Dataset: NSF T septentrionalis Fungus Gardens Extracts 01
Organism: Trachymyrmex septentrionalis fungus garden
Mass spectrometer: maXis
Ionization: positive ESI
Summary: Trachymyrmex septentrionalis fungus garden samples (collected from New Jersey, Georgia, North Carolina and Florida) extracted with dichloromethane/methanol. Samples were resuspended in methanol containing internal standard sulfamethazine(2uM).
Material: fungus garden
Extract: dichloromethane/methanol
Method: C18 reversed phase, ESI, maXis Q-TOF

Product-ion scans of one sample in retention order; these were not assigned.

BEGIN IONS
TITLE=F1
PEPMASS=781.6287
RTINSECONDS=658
336.143 100
290.139 43
318.131 40
246.148 36
244.134 27
337.145 23
184.072 23
316.118 17
291.140 16
292.157 13
169.051 10
392.206 10
354.154 8
317.129 8
END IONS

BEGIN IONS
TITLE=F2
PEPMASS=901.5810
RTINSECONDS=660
591.263 100
623.283 40
592.266 27
624.285 23
901.581 19
897.738 18
869.556 17
622.282 16
870.563 15
625.295 14
898.753 14
593.268 14
339.103 12
564.267 12
END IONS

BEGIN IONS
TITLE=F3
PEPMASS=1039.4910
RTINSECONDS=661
871.572 100
593.277 86
872.575 63
594.284 35
592.265 15
894.562 13
873.586 12
595.289 12
918.773 9
312.257 8
960.153 8
870.582 8
871.665 7
420.163 7
END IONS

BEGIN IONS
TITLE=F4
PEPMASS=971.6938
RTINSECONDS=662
971.692 100
911.668 24
969.659 10
620.423 10
330.104 7
355.083 7
912.664 7
324.284 6
560.274 6
503.359 6
310.113 6
791.579 6
969.609 6
313.152 6
END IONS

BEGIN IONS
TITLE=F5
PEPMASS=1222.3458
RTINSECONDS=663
355.070 100
371.101 76
429.089 66
445.123 29
430.090 26
446.124 25
356.077 22
372.100 21
431.079 21
299.056 21
298.097 19
360.022 15
373.110 15
300.070 13
END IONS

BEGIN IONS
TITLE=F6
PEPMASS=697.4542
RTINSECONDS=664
639.499 100
519.360 32
640.497 31
641.498 26
218.118 23
520.385 23
694.516 20
645.355 15
231.191 15
609.197 15
235.058 15
199.097 15
693.532 14
455.389 14
END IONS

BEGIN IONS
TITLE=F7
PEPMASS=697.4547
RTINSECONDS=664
639.494 100
519.362 51
640.493 39
316.226 23
325.203 21
641.490 18
298.190 15
271.109 15
435.314 15
695.546 15
337.191 14
190.117 14
305.175 13
317.209 12
END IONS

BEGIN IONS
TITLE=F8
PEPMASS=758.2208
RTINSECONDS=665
299.060 100
359.029 60
281.050 50
355.071 46
415.034 45
301.061 32
639.488 27
239.096 27
341.023 27
300.067 24
503.108 23
221.085 20
356.074 20
430.095 20
END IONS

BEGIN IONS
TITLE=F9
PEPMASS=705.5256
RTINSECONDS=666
705.527 100
703.508 25
639.484 20
645.511 17
350.159 15
279.194 14
594.414 13
359.017 10
299.052 8
703.386 8
225.162 8
267.126 8
684.470 8
647.509 8
END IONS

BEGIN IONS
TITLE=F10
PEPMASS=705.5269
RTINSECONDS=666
705.528 100
322.162 39
434.284 22
190.124 20
703.506 20
639.509 18
261.188 18
304.161 15
645.520 15
286.143 14
245.119 12
301.055 12
356.087 12
640.492 12
END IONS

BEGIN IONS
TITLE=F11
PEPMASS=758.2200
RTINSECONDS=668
299.060 100
359.028 52
415.034 47
355.070 37
281.049 33
239.095 30
225.040 24
429.089 23
360.029 22
300.061 22
221.083 21
341.019 19
416.036 17
356.072 15
END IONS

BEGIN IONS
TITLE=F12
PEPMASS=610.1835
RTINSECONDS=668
355.070 100
299.062 52
239.094 47
356.072 36
285.010 28
266.998 27
400.985 27
300.062 17
345.979 17
221.084 16
357.067 15
303.024 15
418.993 15
415.036 13
END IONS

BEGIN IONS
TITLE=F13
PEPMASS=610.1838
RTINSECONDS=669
355.070 100
299.061 52
285.008 49
239.094 41
356.070 34
267.000 26
357.069 21
418.993 20
400.983 19
281.052 15
300.062 15
240.096 13
286.009 13
221.085 12
END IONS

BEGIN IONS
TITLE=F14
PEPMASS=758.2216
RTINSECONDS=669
299.062 100
359.028 69
355.071 48
415.035 43
281.050 29
225.042 26
239.096 25
341.020 23
300.061 21
360.029 17
416.036 17
344.981 16
221.084 15
429.090 14
END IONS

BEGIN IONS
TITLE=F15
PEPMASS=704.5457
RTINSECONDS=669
322.164 100
286.146 79
434.293 69
304.153 58
462.283 56
350.159 53
245.116 27
704.555 25
704.538 23
546.413 22
190.123 21
435.290 20
351.165 15
463.291 13
END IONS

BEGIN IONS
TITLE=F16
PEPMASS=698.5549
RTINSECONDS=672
253.072 100
209.082 43
235.060 32
181.047 25
207.070 22
254.097 17
217.051 15
640.495 14
408.326 14
679.337 13
644.603 13
281.139 12
698.563 12
163.075 12
END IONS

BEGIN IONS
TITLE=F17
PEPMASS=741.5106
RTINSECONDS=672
741.505 100
599.508 17
263.237 14
173.136 14
201.174 12
337.213 12
321.275 11
739.513 11
650.493 10
437.344 9
600.489 9
628.460 9
259.250 8
239.093 8
END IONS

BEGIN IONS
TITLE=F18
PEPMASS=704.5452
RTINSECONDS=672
322.165 100
304.156 98
350.159 95
286.143 88
462.287 74
434.291 72
351.164 29
704.544 25
287.147 21
323.167 21
435.292 20
592.420 20
463.285 20
190.123 19
END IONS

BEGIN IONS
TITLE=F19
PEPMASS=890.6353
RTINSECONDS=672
890.634 100
539.242 45
615.261 36
592.261 19
616.256 19
886.665 17
540.243 15
610.276 15
887.665 15
609.275 13
787.003 12
518.296 12
577.503 11
768.365 11
END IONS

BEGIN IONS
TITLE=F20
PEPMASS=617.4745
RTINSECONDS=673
617.482 100
395.217 13
305.015 13
615.431 12
505.357 12
615.566 11
358.073 11
377.070 10
295.029 9
551.408 9
301.056 9
591.297 8
580.531 8
559.461 7
END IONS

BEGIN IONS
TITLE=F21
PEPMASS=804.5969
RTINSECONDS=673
804.595 100
433.234 10
563.043 8
404.384 7
521.305 7
217.098 6
619.464 6
204.065 6
312.241 6
577.466 6
618.523 6
376.402 6
553.429 6
639.479 6
END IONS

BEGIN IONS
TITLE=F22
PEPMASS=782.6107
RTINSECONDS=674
480.332 100
184.072 54
368.203 32
210.081 28
610.462 25
452.342 22
238.065 21
499.350 21
481.331 21
498.338 20
779.547 15
223.076 15
211.070 14
360.260 14
END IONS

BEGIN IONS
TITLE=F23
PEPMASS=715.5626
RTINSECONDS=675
715.570 100
459.320 39
237.143 15
652.419 13
388.286 12
580.290 11
475.308 11
364.244 10
591.504 10
198.053 9
300.068 9
535.422 9
586.351 9
327.172 8
END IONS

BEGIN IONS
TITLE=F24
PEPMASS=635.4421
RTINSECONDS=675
635.442 100
241.204 14
361.183 13
417.346 11
621.422 11
633.412 9
617.007 9
510.287 9
432.309 9
632.685 9
573.457 8
308.296 8
578.349 8
620.428 7
END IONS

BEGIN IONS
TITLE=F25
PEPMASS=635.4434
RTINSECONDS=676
635.444 100
325.283 12
243.129 11
632.612 11
399.230 10
374.074 10
373.264 9
257.216 8
453.285 8
578.358 7
431.298 7
301.302 7
399.030 7
573.463 6
END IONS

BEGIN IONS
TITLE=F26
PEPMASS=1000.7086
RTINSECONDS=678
1000.700 100
998.690 42
355.070 36
367.105 30
998.741 19
630.239 17
339.193 17
580.255 16
321.095 15
423.255 15
952.049 14
949.242 14
337.109 14
283.034 13
END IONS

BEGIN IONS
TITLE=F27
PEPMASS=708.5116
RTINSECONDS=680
607.387 100
551.328 83
495.265 45
608.395 39
663.450 26
552.328 25
496.266 18
664.453 17
553.328 9
609.401 7
439.211 6
665.452 6
497.267 5
687.432 4
END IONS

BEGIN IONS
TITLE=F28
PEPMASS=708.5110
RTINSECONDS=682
607.390 100
551.328 98
495.265 47
608.393 35
552.333 32
663.448 24
496.270 21
664.450 12
553.330 10
647.422 10
610.393 9
609.394 7
439.203 6
END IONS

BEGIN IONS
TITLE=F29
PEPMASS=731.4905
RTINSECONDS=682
687.440 100
686.442 66
647.420 28
688.444 19
720.388 15
663.442 14
607.387 14
664.327 11
495.252 8
692.407 7
648.431 7
692.906 7
552.323 6
551.359 6
END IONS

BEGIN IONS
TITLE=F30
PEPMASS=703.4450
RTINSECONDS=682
685.436 100
686.439 30
687.441 13
495.262 9
551.331 7
407.267 5
663.451 5
355.079 5
688.454 5
END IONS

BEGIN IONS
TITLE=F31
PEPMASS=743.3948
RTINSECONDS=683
685.436 100
686.440 36
741.497 13
687.442 11
551.325 7
495.253 5
607.393 5
END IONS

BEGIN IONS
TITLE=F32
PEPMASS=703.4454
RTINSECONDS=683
685.429 100
686.434 44
350.157 8
687.459 6
701.417 5
248.253 5
686.547 5
580.537 5
646.555 4
431.096 4
224.058 4
307.174 4
703.439 4
END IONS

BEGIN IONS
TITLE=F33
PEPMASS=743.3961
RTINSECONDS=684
685.436 100
741.508 64
686.438 59
687.432 6
685.511 6
615.390 5
701.964 4
632.419 4
551.335 4
628.470 4
245.216 4
607.395 4
608.422 4
END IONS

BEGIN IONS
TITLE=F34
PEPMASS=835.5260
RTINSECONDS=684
355.070 100
299.061 48
357.069 38
281.051 34
356.069 31
359.026 28
173.079 23
223.067 22
300.065 20
429.094 18
225.046 18
239.096 17
415.033 16
430.086 15
END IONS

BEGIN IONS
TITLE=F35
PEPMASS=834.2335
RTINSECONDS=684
355.070 100
299.064 46
356.069 40
357.068 28
359.032 22
300.063 21
239.097 18
429.088 17
281.049 16
415.038 16
285.010 15
221.086 13
371.094 12
341.012 11
END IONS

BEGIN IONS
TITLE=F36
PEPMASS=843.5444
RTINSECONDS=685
565.244 100
503.245 38
566.249 33
504.246 24
521.254 13
567.240 9
564.236 7
843.537 7
587.504 5
221.115 5
181.143 5
559.533 4
481.277 4
841.185 4
END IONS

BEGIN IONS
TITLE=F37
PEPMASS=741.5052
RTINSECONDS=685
741.507 100
685.439 11
599.492 3
339.249 3
715.031 3
686.435 3
329.314 3
600.511 3
281.145 2
464.224 2
602.529 2
737.490 2
358.206 2
379.239 2
END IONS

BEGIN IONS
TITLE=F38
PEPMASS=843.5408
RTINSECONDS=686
565.243 100
566.248 42
503.245 40
504.251 18
567.240 9
523.261 8
841.266 5
568.266 5
178.148 4
247.169 4
179.131 4
END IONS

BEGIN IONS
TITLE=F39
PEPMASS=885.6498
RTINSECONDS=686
885.653 100
608.267 8
773.512 7
611.213 7
509.385 6
371.148 6
426.218 5
609.267 5
686.436 5
205.064 5
883.641 5
459.074 5
826.554 5
366.152 4
END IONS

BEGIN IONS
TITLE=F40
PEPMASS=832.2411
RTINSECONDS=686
355.070 100
299.062 58
239.094 41
359.027 32
415.036 28
357.067 27
356.072 26
225.042 23
300.062 19
285.010 16
281.049 16
416.040 13
429.086 13
373.082 12
END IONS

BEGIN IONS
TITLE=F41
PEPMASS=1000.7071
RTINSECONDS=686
1000.704 100
356.070 47
355.071 34
357.076 28
299.056 27
998.689 22
285.006 17
430.096 16
341.013 14
301.064 12
359.020 12
447.107 11
359.065 11
360.029 11
END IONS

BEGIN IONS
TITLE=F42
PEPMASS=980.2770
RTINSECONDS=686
355.071 100
299.064 69
239.091 54
430.083 45
415.043 45
359.028 40
503.104 39
341.024 29
429.092 28
282.051 24
405.194 21
923.776 21
281.054 21
924.752 20
END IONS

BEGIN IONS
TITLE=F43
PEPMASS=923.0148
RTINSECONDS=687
923.019 100
919.659 32
640.285 24
866.529 24
920.655 22
587.223 19
311.296 15
886.552 15
799.562 15
920.739 15
571.234 13
683.995 13
576.430 13
640.241 13
END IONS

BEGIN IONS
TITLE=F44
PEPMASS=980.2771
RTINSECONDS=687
359.032 100
239.094 70
415.037 51
299.059 48
503.112 39
342.034 34
429.087 33
355.082 33
923.781 33
281.051 32
360.035 30
300.064 27
221.089 26
369.122 25
END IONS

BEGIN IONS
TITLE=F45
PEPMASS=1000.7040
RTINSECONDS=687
1000.705 100
355.070 69
998.695 25
430.090 22
299.062 22
371.099 22
356.070 21
434.172 17
373.099 16
357.063 15
360.032 14
375.106 11
429.085 11
431.094 11
END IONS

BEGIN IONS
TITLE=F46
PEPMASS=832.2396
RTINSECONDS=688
355.069 100
299.061 46
239.095 42
356.072 30
415.036 27
359.029 19
221.085 19
281.050 15
357.068 14
225.043 14
429.090 13
300.062 11
416.038 11
285.006 10
END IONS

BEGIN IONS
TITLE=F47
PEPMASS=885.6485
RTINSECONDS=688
885.655 100
607.254 40
825.708 25
273.156 19
700.976 17
686.551 15
722.107 14
728.967 13
769.611 13
819.032 12
819.681 12
883.681 12
521.351 11
559.364 11
END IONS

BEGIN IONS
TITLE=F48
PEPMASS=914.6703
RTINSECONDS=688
914.672 100
635.290 33
912.653 28
639.273 25
885.559 24
391.155 22
607.261 17
323.146 14
785.617 12
579.271 12
896.731 12
860.621 11
448.180 11
588.389 11
END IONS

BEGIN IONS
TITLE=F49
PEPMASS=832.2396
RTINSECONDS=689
355.069 100
299.061 50
239.095 39
356.072 31
415.036 26
359.030 25
281.050 22
357.069 20
225.043 17
429.088 15
221.083 15
300.062 15
285.009 13
341.018 11
END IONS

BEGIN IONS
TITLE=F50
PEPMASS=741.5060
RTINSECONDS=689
741.505 100
257.161 2
568.357 1
685.435 1
317.206 1
459.334 1
615.388 1
252.134 1
398.997 1
475.377 1
279.961 1
679.451 1
204.181 1
321.262 1
END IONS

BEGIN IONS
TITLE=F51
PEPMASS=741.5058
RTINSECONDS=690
741.506 100
259.241 2
599.506 2
186.104 2
255.151 2
442.378 2
263.134 2
300.128 2
256.976 1
315.114 1
333.207 1
388.171 1
391.276 1
190.163 1
END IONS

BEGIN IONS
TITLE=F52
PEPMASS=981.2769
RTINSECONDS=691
355.069 100
299.057 75
239.093 64
341.018 61
429.095 61
359.030 59
225.038 49
300.064 48
240.092 38
503.109 34
281.050 31
357.038 29
416.041 27
418.990 24
END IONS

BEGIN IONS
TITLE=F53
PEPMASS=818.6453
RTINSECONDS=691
663.557 100
706.538 97
707.520 80
529.355 76
295.076 74
576.339 69
421.262 60
816.415 55
706.450 53
439.252 51
493.336 51
705.542 50
502.363 47
764.533 47
END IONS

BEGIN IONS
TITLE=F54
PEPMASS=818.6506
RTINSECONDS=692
818.652 100
706.523 32
663.545 16
550.407 15
662.518 15
814.818 11
708.536 11
611.377 10
389.249 10
707.467 10
747.483 10
254.164 9
464.273 9
814.610 9
END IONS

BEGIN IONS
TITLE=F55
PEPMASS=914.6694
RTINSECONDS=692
914.666 100
912.652 14
311.113 12
640.283 12
635.271 8
551.270 8
639.278 7
293.107 7
392.165 6
575.262 6
283.133 5
607.297 5
857.617 5
379.107 5
END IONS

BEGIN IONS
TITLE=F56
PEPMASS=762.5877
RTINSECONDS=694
762.591 100
706.634 30
606.473 21
448.343 19
650.466 16
651.459 14
707.639 12
607.474 10
494.340 8
306.136 7
604.471 7
520.341 6
206.134 6
694.593 5
END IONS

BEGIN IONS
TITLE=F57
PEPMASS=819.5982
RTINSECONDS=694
819.595 100
817.581 39
706.522 9
663.534 6
707.479 6
662.530 5
705.455 4
467.428 4
391.269 4
270.120 4
307.149 4
575.472 4
436.282 4
577.332 3
END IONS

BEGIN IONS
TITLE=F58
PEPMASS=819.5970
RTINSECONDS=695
819.595 100
817.579 35
706.517 7
662.530 6
705.455 6
707.517 5
706.627 5
550.406 4
324.139 3
798.058 3
334.136 3
446.340 3
707.466 3
707.559 3
END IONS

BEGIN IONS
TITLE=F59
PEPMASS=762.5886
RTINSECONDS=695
762.588 100
650.462 23
606.472 21
706.639 18
607.482 11
641.507 11
604.465 7
651.456 7
494.339 7
707.642 7
336.214 6
608.469 6
700.580 5
300.078 4
END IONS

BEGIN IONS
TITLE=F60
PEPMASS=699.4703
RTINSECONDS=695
641.508 100
642.520 20
223.059 16
285.005 14
697.464 13
249.264 13
409.311 13
408.316 12
318.125 12
615.587 11
371.107 11
590.328 10
281.056 10
356.061 10
END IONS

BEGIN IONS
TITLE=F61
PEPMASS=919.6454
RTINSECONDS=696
919.646 100
917.640 29
915.666 28
916.674 20
859.629 12
917.575 12
504.259 9
312.117 6
355.073 6
449.190 6
575.426 5
448.205 5
860.636 5
604.543 4
END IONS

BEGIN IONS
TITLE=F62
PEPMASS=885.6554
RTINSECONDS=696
885.656 100
591.260 21
609.268 17
607.251 9
592.255 8
608.255 7
825.702 6
706.628 6
610.274 6
549.246 5
773.534 5
477.320 5
829.677 5
756.977 5
END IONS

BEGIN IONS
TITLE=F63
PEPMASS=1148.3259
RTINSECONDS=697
355.070 100
429.091 70
371.100 62
299.061 50
356.070 34
359.029 29
372.108 25
431.083 24
445.118 22
357.068 21
361.030 17
430.084 15
281.047 11
239.092 11
END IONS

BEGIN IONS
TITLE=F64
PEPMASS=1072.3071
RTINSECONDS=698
355.066 100
371.097 48
429.088 37
356.072 33
299.060 31
372.105 28
357.064 28
359.029 25
430.094 23
373.079 19
281.049 19
297.081 17
431.097 17
1069.789 14
END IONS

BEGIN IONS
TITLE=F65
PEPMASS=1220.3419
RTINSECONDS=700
355.072 100
429.089 60
371.103 59
445.123 30
299.079 28
299.060 27
356.075 26
372.106 23
446.123 23
430.084 19
373.083 18
359.031 17
431.091 16
357.063 15
END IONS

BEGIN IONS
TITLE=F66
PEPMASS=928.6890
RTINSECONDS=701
928.689 100
926.666 32
925.782 26
799.545 16
800.565 13
323.116 11
924.770 11
925.703 11
380.170 10
591.489 10
926.786 10
651.293 9
615.209 9
278.112 9
END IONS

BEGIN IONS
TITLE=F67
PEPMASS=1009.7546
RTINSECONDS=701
406.188 100
388.179 29
1009.741 25
479.296 19
408.185 17
360.180 15
939.606 15
237.076 13
424.194 12
452.266 12
225.048 12
674.522 12
1007.707 11
1006.681 11
END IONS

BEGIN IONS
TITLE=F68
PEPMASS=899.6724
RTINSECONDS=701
899.670 100
625.265 61
565.242 23
607.254 20
897.755 20
897.784 19
615.499 18
591.270 18
378.995 18
624.267 17
608.408 17
448.290 16
521.260 14
885.536 14
END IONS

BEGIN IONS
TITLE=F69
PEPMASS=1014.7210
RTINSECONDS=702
1014.721 100
1012.699 15
406.185 10
954.700 9
407.188 5
299.072 5
899.718 5
342.179 4
451.247 4
372.088 4
371.242 4
1010.763 4
805.037 3
900.706 3
END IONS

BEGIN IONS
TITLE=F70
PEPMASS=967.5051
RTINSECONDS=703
909.546 100
631.253 81
910.552 38
911.540 22
632.255 19
964.706 15
897.766 12
392.201 11
653.230 10
827.598 9
173.130 9
575.347 9
963.687 8
745.618 8
END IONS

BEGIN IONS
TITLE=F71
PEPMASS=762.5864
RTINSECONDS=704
762.587 100
650.462 32
651.459 17
538.347 7
606.468 7
520.317 5
604.468 4
688.506 4
492.329 4
608.474 4
540.370 3
539.337 3
641.512 3
706.637 3
END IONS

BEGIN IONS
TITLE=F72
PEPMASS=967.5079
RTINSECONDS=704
909.543 100
631.253 95
910.552 47
911.555 27
632.265 17
613.233 16
851.703 15
614.245 12
900.790 11
659.544 11
376.993 10
653.242 9
408.170 9
581.221 9
END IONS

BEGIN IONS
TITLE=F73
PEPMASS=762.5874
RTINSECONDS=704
762.589 100
650.463 31
651.465 8
604.453 7
606.475 7
652.474 6
538.334 5
492.329 5
539.361 4
494.353 4
306.142 3
530.380 3
408.210 3
632.445 2
END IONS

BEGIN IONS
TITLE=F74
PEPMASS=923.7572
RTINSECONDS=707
922.012 100
923.769 46
380.174 20
920.642 18
362.158 12
921.661 12
355.071 9
919.636 8
360.146 7
379.167 7
334.168 5
311.116 5
386.073 4
322.236 4
END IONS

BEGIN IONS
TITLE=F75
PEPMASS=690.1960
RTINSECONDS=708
361.027 100
360.029 94
358.068 76
239.095 70
343.014 68
241.091 64
342.019 58
357.067 54
430.089 54
240.098 53
362.022 49
344.026 48
355.066 47
356.074 45
END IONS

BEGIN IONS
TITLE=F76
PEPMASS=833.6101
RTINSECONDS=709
833.611 100
831.605 15
285.098 11
773.597 10
774.584 6
267.084 5
286.105 4
775.592 3
355.071 3
267.121 2
437.331 2
493.021 2
193.082 2
436.351 2
END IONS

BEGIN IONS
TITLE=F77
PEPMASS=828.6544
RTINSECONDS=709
267.086 100
285.098 66
286.103 20
549.250 19
221.079 15
239.092 14
825.694 11
303.115 10
307.258 10
372.256 10
653.088 9
193.117 9
550.257 9
578.993 9
END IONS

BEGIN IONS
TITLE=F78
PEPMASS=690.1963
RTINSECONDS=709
432.086 100
431.086 95
357.067 86
361.027 68
430.091 61
358.067 57
362.029 48
360.030 40
239.093 39
356.078 39
363.022 32
433.086 31
225.040 25
242.095 24
END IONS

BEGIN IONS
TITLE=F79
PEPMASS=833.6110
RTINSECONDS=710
833.609 100
285.099 24
831.599 18
267.084 8
239.093 5
773.599 4
774.588 4
286.101 3
661.459 3
773.696 2
308.168 2
397.239 2
721.494 2
830.655 2
END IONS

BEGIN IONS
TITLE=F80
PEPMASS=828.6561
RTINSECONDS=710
285.095 100
267.086 89
308.264 13
307.264 12
309.284 11
265.080 10
826.609 10
310.286 10
828.660 9
550.244 8
381.160 8
773.596 8
266.066 7
291.167 7
END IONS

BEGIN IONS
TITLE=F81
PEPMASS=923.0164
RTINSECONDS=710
380.171 100
362.163 85
923.013 43
920.654 25
919.640 22
293.103 21
361.150 20
363.168 18
620.526 15
311.112 13
316.158 12
378.150 11
345.138 10
381.173 10
END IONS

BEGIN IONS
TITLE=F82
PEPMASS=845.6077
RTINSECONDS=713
845.614 100
842.566 45
843.509 43
305.224 38
820.541 34
254.099 33
743.417 32
837.563 32
843.874 31
280.095 31
309.122 31
747.014 30
843.635 30
774.620 29
END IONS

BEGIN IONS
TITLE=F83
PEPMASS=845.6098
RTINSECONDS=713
845.599 100
844.088 33
369.217 28
808.000 27
843.558 26
787.608 23
843.598 22
829.735 21
444.159 19
330.176 19
841.639 18
843.498 17
303.201 17
275.160 17
END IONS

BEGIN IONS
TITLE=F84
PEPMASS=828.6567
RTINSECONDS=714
265.066 100
267.083 81
285.100 70
309.280 55
283.081 51
249.072 43
773.596 39
376.180 35
268.101 32
325.090 31
798.546 26
307.270 25
463.316 25
551.260 23
END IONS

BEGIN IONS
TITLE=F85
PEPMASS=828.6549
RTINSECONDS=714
267.087 100
265.070 51
266.074 35
285.094 31
283.084 27
310.281 13
590.074 12
478.249 11
268.095 11
747.602 10
221.076 10
481.176 9
291.083 9
661.449 9
END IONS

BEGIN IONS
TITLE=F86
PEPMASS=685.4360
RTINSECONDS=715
685.442 100
359.033 18
553.335 17
360.021 13
394.250 11
257.097 9
285.007 9
552.326 8
227.019 8
400.995 8
605.656 8
281.050 8
617.077 8
331.216 8
END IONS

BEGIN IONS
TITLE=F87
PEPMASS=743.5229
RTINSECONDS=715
743.531 100
741.508 32
633.432 29
265.175 26
479.141 20
686.621 17
741.595 16
417.230 15
356.200 14
289.256 13
344.211 13
321.206 11
471.200 11
741.430 10
END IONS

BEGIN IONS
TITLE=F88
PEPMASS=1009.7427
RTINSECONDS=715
1009.751 100
461.233 20
443.221 19
406.177 18
410.157 17
335.262 17
896.709 15
847.628 12
313.079 12
865.654 12
997.027 12
406.144 12
426.208 12
949.820 12
END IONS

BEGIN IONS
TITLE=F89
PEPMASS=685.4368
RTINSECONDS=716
685.436 100
359.031 21
336.302 9
356.066 9
667.028 8
385.227 8
618.009 8
236.996 7
553.348 7
295.151 7
362.031 7
485.255 7
681.446 7
370.314 6
END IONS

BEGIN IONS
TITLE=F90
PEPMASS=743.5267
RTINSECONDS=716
743.523 100
741.496 24
684.536 18
258.808 15
705.820 15
630.516 15
741.600 15
686.628 15
434.291 14
739.595 13
725.144 13
489.364 12
413.288 12
685.437 12
END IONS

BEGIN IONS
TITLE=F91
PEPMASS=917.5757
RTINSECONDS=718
551.260 100
917.579 88
639.276 54
553.266 43
552.266 27
640.293 25
790.008 24
603.564 23
618.504 21
914.212 20
217.103 19
366.334 19
857.741 19
619.531 18
END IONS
